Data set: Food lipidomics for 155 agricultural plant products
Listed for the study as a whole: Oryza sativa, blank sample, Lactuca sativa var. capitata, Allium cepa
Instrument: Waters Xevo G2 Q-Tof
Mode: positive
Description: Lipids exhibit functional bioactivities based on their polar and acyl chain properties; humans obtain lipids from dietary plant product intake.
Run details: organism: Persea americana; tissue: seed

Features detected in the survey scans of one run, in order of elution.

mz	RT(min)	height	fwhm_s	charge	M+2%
1002.7256	5.55	3.6e2	3	-	-
301.2216	5.55	3.3e2	4	-	-
823.6082	5.55	3.3e2	6	-	-
1095.8192	5.56	1.3e3	5	-	-
188.9569	5.56	1.0e3	14	-	-
761.5803	5.56	7.6e2	5	-	-
683.5308	5.57	4.7e2	4	1	-
803.6457	5.57	4.4e2	7	-	-
756.5639	5.57	3.7e2	4	-	-
640.5780	5.57	1.8e3	4	-	-
720.6106	5.57	1.5e3	3	1	-
802.6283	5.57	1.5e3	5	-	-
427.3754	5.57	4.8e2	2	-	-
815.6463	5.57	4.5e2	5	-	-
295.2698	5.57	4.2e2	2	-	-
826.6352	5.58	1.2e3	10	-	-
840.6479	5.58	8.1e2	2	-	-
990.7626	5.58	4.5e2	4	-	-
114.0906	5.58	4.0e2	2	-	-
719.5940	5.59	1.2e3	4	-	-
822.5989	5.59	7.5e2	5	-	-
1095.7795	5.59	5.5e2	2	-	-
794.6573	5.59	5.1e2	2	-	-
829.6767	5.59	3.8e2	4	-	-
782.5763	5.59	1.4e3	17	-	-
872.6371	5.59	1.3e3	8	-	-
827.6352	5.59	1.2e3	2	-	-
1121.8251	5.59	6.0e2	2	-	-
1096.8161	5.59	5.5e2	4	1	-
392.2884	5.59	4.2e2	3	-	-
846.6382	5.59	3.9e2	2	-	-
169.1343	5.60	7.8e2	10	-	-
666.5943	5.60	7.4e2	2	1	-
692.5981	5.60	7.3e2	3	-	-
183.1469	5.60	4.4e2	4	-	-
874.6888	5.60	4.2e2	1	-	-
170.1297	5.60	1.1e3	8	-	-
844.6047	5.60	5.1e2	4	-	-
128.1032	5.60	3.6e2	2	-	-
873.6659	5.60	3.5e2	3	-	-
